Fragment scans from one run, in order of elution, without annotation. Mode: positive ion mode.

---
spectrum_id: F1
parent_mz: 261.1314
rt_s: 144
mz: [261.130,247.114,235.126,203.876,199.101,191.125,179.792,162.966,155.090,145.095,136.076,132.994,105.031,100.995,98.977,97.975,93.066,81.071]
intensity: [100,10,10,11,19,11,10,11,11,10,11,12,11,12,12,16,14,11]

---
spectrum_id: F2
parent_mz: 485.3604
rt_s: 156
mz: [485.359,410.435,302.199,300.056,268.055,254.102,233.074,197.127,194.085,184.174,173.102,172.098,128.108,123.117,103.097,102.092,88.047,87.047]
intensity: [100,11,43,11,15,71,12,13,14,22,12,98,15,24,13,90,12,12]

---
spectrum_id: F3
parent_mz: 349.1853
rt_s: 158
mz: [349.184,319.101,307.969,285.849,283.067,267.081,260.111,258.083,241.056,213.040,211.022,197.066,168.996,158.979,153.053,144.894,110.072,81.074]
intensity: [100,8,8,9,9,12,8,9,8,10,8,11,8,13,8,9,10,12]

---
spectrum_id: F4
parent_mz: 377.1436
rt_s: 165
mz: [377.145,353.200,332.118,331.216,323.105,319.137,302.119,271.081,271.044,262.140,214.919,213.020,206.897,179.119,167.086,150.992,132.965,87.053]
intensity: [100,18,16,25,18,70,17,25,16,17,16,15,18,18,15,16,16,17]

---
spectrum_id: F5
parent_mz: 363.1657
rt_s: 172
mz: [363.165,361.135,333.268,307.057,305.158,289.956,287.150,279.106,275.983,252.968,215.920,212.102,205.015,204.076,203.016,183.984,166.009,160.037]
intensity: [100,11,13,11,33,11,11,11,11,11,11,11,11,11,11,15,12,12]

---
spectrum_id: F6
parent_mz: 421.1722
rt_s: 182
mz: [421.172,419.188,375.227,364.170,363.230,363.166,344.899,331.216,313.209,297.931,285.111,207.078,202.110,185.014,158.072,130.088,111.076,95.091]
intensity: [100,6,7,20,9,53,6,16,8,7,7,6,7,5,5,12,7,5]

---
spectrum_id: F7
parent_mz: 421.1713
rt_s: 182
mz: [421.172,365.166,364.170,363.168,357.216,355.208,337.183,331.212,313.207,305.161,288.874,275.109,218.078,202.108,196.192,172.100,116.073,84.963]
intensity: [100,4,9,54,4,4,4,6,5,11,4,3,4,6,4,4,3,4]

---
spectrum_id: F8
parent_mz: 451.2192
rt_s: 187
mz: [451.220,449.334,394.216,393.214,384.269,363.986,346.946,343.426,318.163,262.161,244.993,226.103,189.230,179.168,172.102,136.078,109.067,84.083]
intensity: [100,2,4,28,2,2,2,3,2,2,2,4,2,2,7,3,2,4]

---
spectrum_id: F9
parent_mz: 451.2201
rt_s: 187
mz: [451.221,426.823,397.212,394.217,393.213,382.806,365.964,359.250,349.185,324.170,281.156,245.230,240.086,172.098,169.102,158.080,139.100,136.078]
intensity: [100,2,2,6,30,3,2,2,2,2,2,2,3,5,2,2,2,2]

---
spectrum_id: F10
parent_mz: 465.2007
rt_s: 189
mz: [465.202,408.198,407.194,379.086,350.196,349.188,304.955,294.036,273.191,254.105,233.067,196.084,193.081,191.119,189.020,173.105,172.100,146.978]
intensity: [100,14,48,2,3,6,2,3,2,2,2,2,2,2,2,2,3,3]

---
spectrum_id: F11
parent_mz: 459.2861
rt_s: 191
mz: [273.161,272.154,264.043,234.962,234.131,221.140,216.125,208.024,186.113,177.110,172.099,136.090,133.088,123.129,115.047,103.040,89.061,87.047]
intensity: [12,11,10,16,9,9,36,9,14,18,12,10,100,10,12,18,92,14]

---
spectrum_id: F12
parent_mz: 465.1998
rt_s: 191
mz: [465.200,411.006,408.199,407.196,407.123,398.724,375.226,371.324,349.184,342.809,314.047,267.163,254.104,213.103,172.100,136.073,101.062,83.065]
intensity: [100,6,18,46,7,6,6,6,6,6,6,6,7,6,11,7,5,9]

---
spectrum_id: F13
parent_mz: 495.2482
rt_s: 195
mz: [495.247,492.204,438.244,437.242,392.403,339.032,327.112,297.178,295.935,268.116,263.979,198.133,158.093,154.092,116.072,102.015,96.089,84.099]
intensity: [100,3,4,33,2,3,3,3,3,3,3,2,3,3,3,3,3,2]

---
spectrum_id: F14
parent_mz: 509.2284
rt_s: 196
mz: [509.227,468.742,452.311,452.227,451.222,407.197,394.225,393.213,359.650,339.933,332.016,311.165,284.896,274.135,249.104,147.115,116.072,86.066]
intensity: [100,1,1,7,26,2,2,5,1,1,1,1,1,1,1,1,1,1]

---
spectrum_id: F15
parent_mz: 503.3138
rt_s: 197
mz: [392.048,372.366,347.103,307.944,207.129,201.127,183.171,177.115,175.098,166.094,135.091,134.089,133.088,103.039,90.065,89.062,88.986,87.046]
intensity: [14,14,13,13,13,17,13,18,20,13,13,20,100,42,14,60,14,20]

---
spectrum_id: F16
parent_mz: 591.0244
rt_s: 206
mz: [463.032,358.993,309.001,307.008,281.010,270.033,268.119,265.166,177.115,175.096,164.100,156.013,134.093,133.088,113.078,89.063,85.032,84.083]
intensity: [24,23,23,100,19,16,28,19,41,19,15,49,19,98,19,28,19,16]

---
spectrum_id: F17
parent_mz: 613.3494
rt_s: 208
mz: [613.350,554.598,512.398,485.134,457.395,442.185,432.243,377.069,376.892,348.727,329.115,321.931,289.893,172.100,157.135,156.014,120.082,77.979]
intensity: [100,2,3,2,2,2,3,3,2,2,3,2,2,3,2,3,2,2]

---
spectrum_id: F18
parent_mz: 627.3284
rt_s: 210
mz: [627.329,570.323,569.326,500.289,473.960,432.093,430.987,412.944,375.942,336.690,333.176,304.001,300.952,183.115,172.099,154.109,120.070,101.108]
intensity: [100,5,7,3,3,3,3,3,4,4,3,3,3,3,5,3,5,4]

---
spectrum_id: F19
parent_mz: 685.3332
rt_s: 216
mz: [685.333,627.331,619.034,564.914,558.972,533.262,519.145,513.760,440.496,436.986,428.279,173.104,166.063,158.082,152.067,149.133,126.055,86.098]
intensity: [100,15,9,10,10,11,9,9,9,9,9,10,10,9,11,9,10,9]

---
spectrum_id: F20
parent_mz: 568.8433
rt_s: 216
mz: [567.305,565.684,505.262,447.217,427.308,401.857,391.217,389.081,372.189,342.185,338.110,336.999,267.956,230.117,133.064,130.050,110.075,96.055]
intensity: [34,34,37,39,35,35,39,37,34,34,47,46,34,100,48,34,35,35]

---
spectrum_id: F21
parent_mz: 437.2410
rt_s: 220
mz: [437.241,376.219,356.028,344.979,341.220,287.039,283.139,282.975,240.922,235.116,231.129,213.019,202.111,172.093,141.069,114.056,110.072,87.045]
intensity: [100,20,17,15,21,15,17,14,15,18,19,16,14,19,15,14,17,15]

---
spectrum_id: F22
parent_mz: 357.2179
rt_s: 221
mz: [285.190,242.140,228.121,227.145,216.126,203.112,202.109,159.065,145.052,143.099,126.057,123.121,115.040,102.092,99.044,95.088,84.097,84.084]
intensity: [22,18,25,19,100,34,89,51,40,23,20,19,35,50,19,21,18,26]

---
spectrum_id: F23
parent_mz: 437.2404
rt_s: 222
mz: [437.239,402.239,347.148,346.916,296.165,272.957,262.044,260.114,243.114,233.068,202.109,185.034,172.100,153.027,149.086,110.078,84.084,64.080]
intensity: [100,10,11,11,12,11,14,11,14,11,11,11,37,14,10,12,16,10]

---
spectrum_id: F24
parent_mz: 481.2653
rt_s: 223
mz: [481.267,439.860,419.495,397.318,331.996,322.183,313.201,290.963,263.081,237.065,234.011,207.075,197.980,186.117,172.103,158.089,113.064,110.073]
intensity: [100,9,10,9,9,9,10,9,12,12,9,9,9,11,13,11,12,15]

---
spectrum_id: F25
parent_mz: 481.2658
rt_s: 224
mz: [481.267,419.209,399.289,366.031,343.241,341.983,339.195,316.155,308.965,258.030,255.100,248.906,245.073,236.236,197.111,170.090,110.073,87.044]
intensity: [100,9,9,9,13,8,9,8,9,8,8,9,9,9,10,8,8,9]

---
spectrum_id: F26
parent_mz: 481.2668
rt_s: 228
mz: [481.264,464.774,429.239,407.396,361.410,336.859,325.031,318.140,297.975,256.009,254.104,230.896,215.073,195.076,178.131,153.999,120.079,84.046]
intensity: [100,8,8,9,9,8,8,8,8,9,11,8,8,15,10,9,8,11]

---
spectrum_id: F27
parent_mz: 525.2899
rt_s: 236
mz: [525.293,470.008,416.980,400.755,377.273,369.025,362.165,336.118,289.118,259.967,242.947,235.080,228.926,215.166,211.144,159.095,146.885,84.078]
intensity: [100,8,9,9,9,11,9,9,10,9,9,9,9,9,9,8,8,10]

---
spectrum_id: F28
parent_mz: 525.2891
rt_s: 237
mz: [525.289,451.816,411.478,396.841,332.349,301.059,246.053,243.122,240.005,227.062,219.091,197.139,186.111,176.870,141.101,130.094,110.097,77.042]
intensity: [100,9,7,6,7,9,7,7,8,8,7,6,11,7,7,8,6,10]

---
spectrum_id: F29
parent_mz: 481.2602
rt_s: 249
mz: [481.259,373.005,359.027,357.206,314.659,288.033,283.129,278.957,270.163,261.179,250.929,209.166,182.046,153.060,130.087,129.105,120.087,110.071]
intensity: [100,9,8,10,9,8,9,8,8,8,8,8,9,8,8,10,8,8]

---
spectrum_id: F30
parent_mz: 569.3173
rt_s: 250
mz: [569.314,556.285,551.943,503.770,485.354,460.117,441.123,432.926,416.253,395.775,339.907,326.087,317.887,305.003,277.095,259.057,194.077,138.069]
intensity: [100,12,14,15,13,13,13,12,15,13,13,12,13,14,12,13,12,12]

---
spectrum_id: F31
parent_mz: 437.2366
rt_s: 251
mz: [437.235,426.724,333.411,329.867,319.099,277.090,237.044,235.965,225.035,193.104,172.098,141.004,130.087,129.104,122.075,114.062,110.074,93.072]
intensity: [100,13,12,12,12,16,11,12,12,13,19,12,13,18,12,12,13,14]

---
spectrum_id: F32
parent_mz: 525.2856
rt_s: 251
mz: [525.288,520.746,459.202,367.117,264.072,259.816,259.082,245.141,226.119,214.915,213.086,186.119,172.105,168.104,158.077,156.090,85.084,83.050]
intensity: [100,8,7,8,6,7,6,6,8,10,7,6,7,6,9,7,6,7]

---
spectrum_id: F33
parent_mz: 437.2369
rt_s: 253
mz: [437.235,401.099,348.362,296.759,274.961,243.158,237.979,232.934,226.074,216.141,202.115,188.068,175.087,172.099,135.951,112.077,110.073,84.086]
intensity: [100,15,11,12,11,12,11,12,12,11,15,13,10,11,11,10,12,11]

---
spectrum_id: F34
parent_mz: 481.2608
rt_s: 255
mz: [481.261,413.038,392.810,291.078,287.073,274.978,231.749,220.073,172.096,170.102,170.014,147.120,120.078,119.050,112.088,110.077,109.027,102.058]
intensity: [100,9,9,12,9,9,11,9,14,9,10,10,9,9,9,10,9,10]

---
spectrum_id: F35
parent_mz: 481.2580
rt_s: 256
mz: [481.261,417.811,415.081,408.671,403.651,280.163,269.132,260.909,253.969,236.870,208.152,195.100,193.103,184.136,171.122,159.111,154.072,151.086]
intensity: [100,10,10,11,11,14,10,11,10,10,10,15,10,10,10,10,10,11]

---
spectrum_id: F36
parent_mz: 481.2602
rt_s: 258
mz: [481.261,437.251,420.126,390.698,323.940,309.050,302.788,268.109,245.068,227.064,226.122,213.969,209.014,172.097,120.059,110.069,87.044,86.091]
intensity: [100,15,14,12,13,14,12,14,13,15,14,12,15,12,12,12,15,12]

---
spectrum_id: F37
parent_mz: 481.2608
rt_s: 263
mz: [481.262,466.235,417.105,413.071,384.733,372.185,371.166,336.029,297.119,226.082,223.152,186.925,172.097,129.103,126.063,110.068,100.038,87.046]
intensity: [100,8,7,9,7,8,7,7,8,8,10,7,7,11,8,7,7,7]

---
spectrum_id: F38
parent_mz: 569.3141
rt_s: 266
mz: [569.317,479.727,446.818,424.216,386.701,383.207,377.049,343.845,336.208,313.200,291.255,259.137,245.969,233.201,142.099,127.058,116.070,84.078]
intensity: [100,10,10,11,11,11,12,12,11,13,11,11,12,10,11,11,11,11]

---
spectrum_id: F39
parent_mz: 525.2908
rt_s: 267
mz: [525.289,500.594,492.943,459.128,449.308,449.152,383.016,357.207,342.153,327.971,303.128,271.100,269.178,237.109,226.173,186.114,181.114,86.099]
intensity: [100,9,9,10,12,9,10,10,9,11,10,10,10,9,9,13,10,13]

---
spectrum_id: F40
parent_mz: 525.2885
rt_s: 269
mz: [525.288,477.968,419.715,406.913,406.704,357.420,337.114,334.206,303.120,239.078,211.147,207.127,194.044,183.153,163.100,129.082,106.071,87.044]
intensity: [100,8,8,11,8,8,8,9,12,8,8,8,9,9,8,8,9,9]

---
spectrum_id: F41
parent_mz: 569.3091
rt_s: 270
mz: [569.316,551.294,472.508,443.386,410.103,401.446,399.095,397.017,364.016,307.849,280.130,244.005,216.121,209.100,173.125,172.096,116.986,110.072]
intensity: [100,18,14,14,14,13,13,13,15,13,14,12,17,13,13,22,13,12]

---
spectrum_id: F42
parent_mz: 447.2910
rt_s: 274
mz: [447.292,298.112,289.973,286.978,273.105,259.108,244.915,241.055,240.083,230.090,226.136,204.950,172.099,167.120,164.049,147.077,110.071,96.997]
intensity: [100,13,13,13,14,13,13,17,24,13,13,13,21,15,14,13,22,13]

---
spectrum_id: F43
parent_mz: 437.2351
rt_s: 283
mz: [437.235,314.694,303.141,294.138,277.121,235.119,221.066,214.917,204.058,195.142,195.061,172.096,146.059,137.029,118.048,116.001,102.000,87.049]
intensity: [100,9,9,8,11,8,8,12,8,8,9,9,8,10,9,8,8,8]

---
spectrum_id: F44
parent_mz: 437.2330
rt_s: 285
mz: [437.235,370.909,354.020,306.971,303.155,285.079,273.089,272.954,266.052,198.130,151.089,113.053,103.054,87.044,86.060,84.963,84.082,84.044]
intensity: [100,10,10,10,10,10,9,9,10,10,10,11,10,11,10,11,10,10]

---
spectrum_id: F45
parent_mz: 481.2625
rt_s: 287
mz: [481.261,440.728,415.023,334.242,322.126,318.022,311.831,310.005,265.171,261.126,257.134,229.154,228.105,205.107,172.097,141.110,110.076,105.033]
intensity: [100,6,7,6,7,7,7,7,7,7,6,7,6,6,7,7,14,7]

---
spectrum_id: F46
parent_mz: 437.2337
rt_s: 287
mz: [437.235,408.707,355.202,311.164,305.996,303.131,270.170,269.043,258.061,211.153,205.081,184.131,183.120,181.007,173.104,131.000,129.106,100.121]
intensity: [100,9,9,9,10,10,9,10,10,9,10,9,9,11,9,9,9,9]

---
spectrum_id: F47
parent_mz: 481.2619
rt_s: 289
mz: [481.263,449.767,418.226,390.788,380.941,368.108,341.234,313.669,282.047,186.110,171.122,167.074,143.998,129.123,129.100,128.992,122.064,110.069]
intensity: [100,11,9,9,8,9,10,10,8,11,10,9,10,9,9,9,10,9]

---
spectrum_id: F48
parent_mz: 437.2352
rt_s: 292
mz: [437.234,429.286,390.234,315.807,295.196,279.825,269.168,259.035,251.168,234.950,234.889,220.003,172.100,129.107,125.080,110.073,108.045,107.967]
intensity: [100,9,12,10,10,10,9,12,9,9,13,9,14,9,9,17,9,10]

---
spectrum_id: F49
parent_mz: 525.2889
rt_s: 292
mz: [525.289,445.948,409.089,341.176,324.886,313.205,308.093,286.107,279.047,272.938,242.954,199.029,197.104,185.116,183.155,167.098,150.935,123.046]
intensity: [100,10,9,9,9,9,9,9,9,9,9,8,11,8,9,10,10,13]

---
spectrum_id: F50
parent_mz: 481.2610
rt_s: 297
mz: [481.261,431.885,384.893,383.693,369.941,352.974,347.932,342.970,332.388,301.110,249.168,248.948,242.118,186.112,169.136,148.074,146.187,120.083]
intensity: [100,9,8,8,7,8,7,7,8,7,8,8,7,12,7,8,8,8]

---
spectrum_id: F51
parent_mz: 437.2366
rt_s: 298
mz: [437.240,375.202,359.253,344.083,327.244,271.895,262.157,257.120,247.075,229.130,227.107,225.988,221.167,212.082,172.093,167.093,133.067,110.078]
intensity: [100,10,12,8,9,9,8,7,10,10,8,8,8,8,13,8,7,8]

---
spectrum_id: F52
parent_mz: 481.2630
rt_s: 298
mz: [481.264,445.218,438.732,431.927,416.075,378.899,329.846,311.880,309.187,305.969,292.165,286.229,286.094,283.153,269.100,208.064,186.920,172.098]
intensity: [100,7,9,7,7,8,6,7,8,7,7,6,8,6,8,7,10,12]

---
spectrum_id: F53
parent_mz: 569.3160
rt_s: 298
mz: [569.312,521.820,495.909,400.459,361.434,345.149,345.050,329.232,292.974,292.685,255.073,252.935,203.123,203.026,202.108,199.933,159.081,129.103]
intensity: [100,9,10,10,10,9,10,10,9,10,10,9,9,9,19,10,9,10]

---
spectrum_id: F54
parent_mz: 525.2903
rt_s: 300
mz: [525.286,454.104,437.984,395.906,393.462,377.980,341.011,307.034,286.152,253.071,240.941,228.211,183.072,172.095,156.955,122.900,112.087,101.063]
intensity: [100,9,8,8,9,9,10,8,10,12,9,9,9,14,8,10,8,9]

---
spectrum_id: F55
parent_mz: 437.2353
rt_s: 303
mz: [437.234,404.168,341.886,316.118,312.875,283.107,273.011,272.125,245.069,213.095,210.148,172.100,150.938,145.040,134.060,131.121,129.101,110.073]
intensity: [100,9,9,9,10,10,9,9,8,9,9,16,9,9,9,8,10,10]

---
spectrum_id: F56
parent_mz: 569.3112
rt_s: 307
mz: [569.313,422.992,381.104,349.026,345.053,341.191,338.889,331.208,320.095,302.039,243.133,211.097,188.011,184.112,173.094,172.095,166.169,130.090]
intensity: [100,10,11,10,11,11,35,11,11,11,11,10,11,11,11,10,11,13]

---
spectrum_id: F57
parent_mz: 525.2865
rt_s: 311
mz: [525.288,488.284,437.958,399.219,394.448,378.033,348.893,324.728,301.082,269.077,250.044,242.257,232.934,173.120,167.116,110.071,90.978,84.044]
intensity: [100,9,8,8,10,9,9,11,10,8,9,9,9,9,8,14,8,9]

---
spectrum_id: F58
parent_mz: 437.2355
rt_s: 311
mz: [437.237,413.888,397.077,388.258,363.010,280.954,258.955,250.178,240.929,196.026,195.159,182.132,181.138,172.096,158.108,110.109,98.064,79.052]
intensity: [100,10,11,10,12,11,11,13,14,10,12,12,11,26,11,13,10,11]

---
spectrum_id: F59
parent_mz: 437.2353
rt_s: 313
mz: [437.234,427.908,362.281,355.046,319.097,315.055,310.002,263.111,254.103,229.787,212.096,194.091,188.925,183.140,181.101,179.079,137.001,133.066]
intensity: [100,9,9,9,9,9,9,9,10,9,9,9,9,9,9,10,9,17]

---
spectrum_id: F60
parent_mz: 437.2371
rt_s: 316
mz: [437.237,372.339,355.088,354.223,341.055,312.218,270.007,243.156,226.101,214.915,211.019,190.077,186.996,172.099,157.806,128.167,110.072,83.070]
intensity: [100,12,11,10,10,10,10,12,14,12,12,10,10,10,10,10,10,11]

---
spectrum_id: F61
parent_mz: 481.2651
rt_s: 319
mz: [481.261,401.060,395.989,373.759,324.224,286.155,272.065,250.107,217.059,200.206,173.076,172.098,171.945,169.069,129.103,129.074,115.077,113.082]
intensity: [100,8,10,9,8,10,8,9,8,10,9,13,10,9,12,9,9,9]

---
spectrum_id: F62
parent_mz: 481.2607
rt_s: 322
mz: [481.263,404.188,379.155,351.050,328.076,322.212,314.015,302.682,266.924,258.939,254.095,202.103,172.096,113.082,110.069,86.101,86.060,79.942]
intensity: [100,8,8,8,8,8,8,9,8,8,10,11,13,8,8,9,10,10]

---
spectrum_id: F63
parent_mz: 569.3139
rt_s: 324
mz: [569.315,549.439,534.750,500.319,491.536,487.723,456.938,396.931,396.013,331.205,325.047,315.123,310.296,234.965,223.039,208.110,129.098,116.076]
intensity: [100,12,12,13,12,13,19,12,12,20,12,14,14,12,13,15,12,15]

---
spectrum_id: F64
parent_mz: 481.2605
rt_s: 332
mz: [481.262,410.079,405.075,354.892,350.938,301.110,299.006,289.135,276.967,265.136,259.003,252.133,252.057,172.100,147.039,109.102,97.971,88.080]
intensity: [100,10,10,10,11,10,10,13,10,10,11,11,11,17,11,10,10,13]

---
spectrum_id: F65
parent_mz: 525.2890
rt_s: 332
mz: [525.288,439.115,422.792,418.177,335.196,322.147,317.073,274.958,261.716,255.104,229.091,209.043,182.151,173.018,172.096,153.060,120.081,115.080]
intensity: [100,8,7,6,6,7,8,7,7,7,7,6,6,6,9,6,7,7]

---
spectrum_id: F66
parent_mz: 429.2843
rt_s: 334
mz: [429.282,387.233,377.999,346.244,341.244,322.365,313.198,295.063,255.998,201.107,194.072,180.078,133.068,122.097,106.077,88.117,87.044,86.101]
intensity: [100,11,13,11,12,14,12,11,13,12,12,14,20,12,13,15,12,12]

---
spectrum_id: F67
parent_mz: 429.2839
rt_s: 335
mz: [429.283,387.236,383.923,382.923,376.933,358.802,341.228,301.076,287.148,267.128,245.116,212.089,205.025,167.047,141.002,139.115,133.066,109.069]
intensity: [100,12,12,11,11,11,17,11,11,10,11,11,11,12,13,12,28,13]

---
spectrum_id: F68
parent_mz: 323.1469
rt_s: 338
mz: [323.147,303.119,290.025,261.055,251.126,247.949,246.047,239.934,219.067,219.044,218.864,215.102,209.060,181.101,156.973,152.000,149.112,136.054]
intensity: [100,17,12,10,38,10,11,10,12,10,13,11,10,13,10,10,11,11]

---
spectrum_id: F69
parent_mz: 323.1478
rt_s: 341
mz: [323.146,299.110,267.105,262.116,251.127,247.255,241.111,234.174,216.951,211.150,201.172,195.960,186.051,163.109,155.887,148.026,124.120,113.970]
intensity: [100,14,15,12,51,13,16,13,13,22,12,12,12,15,12,12,18,14]

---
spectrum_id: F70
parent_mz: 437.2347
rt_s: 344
mz: [437.237,435.225,338.140,302.921,295.197,287.033,271.083,249.125,245.025,212.089,182.033,177.008,172.097,165.085,158.080,129.101,90.893,84.082]
intensity: [100,10,9,10,10,12,10,13,10,13,9,10,12,12,9,9,10,10]

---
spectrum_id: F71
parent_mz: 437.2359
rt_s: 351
mz: [437.237,312.109,303.116,284.034,276.018,259.160,253.109,249.111,245.265,212.092,209.096,190.108,184.083,183.082,141.058,130.087,98.062,97.031]
intensity: [100,11,9,9,10,11,10,18,9,18,9,11,10,13,10,12,9,9]

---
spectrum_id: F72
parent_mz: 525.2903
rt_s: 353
mz: [525.289,401.157,321.064,311.073,301.143,301.049,281.084,265.075,262.074,250.111,249.106,218.112,174.063,129.101,128.982,113.059,112.983,110.976]
intensity: [100,6,6,6,16,9,6,9,8,6,9,7,7,9,11,7,7,17]

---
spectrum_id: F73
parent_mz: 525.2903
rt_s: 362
mz: [525.286,486.867,460.207,386.236,361.129,350.257,349.226,340.912,331.125,325.263,292.995,291.931,257.068,254.110,228.917,201.009,172.096,101.059]
intensity: [100,8,8,8,8,9,8,8,8,8,9,8,8,9,8,23,11,10]

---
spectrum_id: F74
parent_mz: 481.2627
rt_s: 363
mz: [481.261,439.024,399.927,357.155,349.179,269.051,263.133,261.058,254.098,253.140,252.029,250.120,249.108,247.131,196.110,172.098,136.077,86.095]
intensity: [100,10,9,9,9,9,12,9,13,8,9,8,13,8,9,18,8,11]

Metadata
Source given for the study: environmental samples
Acquired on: maXis
Study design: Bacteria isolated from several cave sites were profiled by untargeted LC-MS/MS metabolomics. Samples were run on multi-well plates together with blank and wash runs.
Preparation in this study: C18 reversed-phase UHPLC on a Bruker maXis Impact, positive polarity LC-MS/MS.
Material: bacterial isolate
Setting: cave
Dataset: Cave Bacteria Metabolic Profiling
Accession: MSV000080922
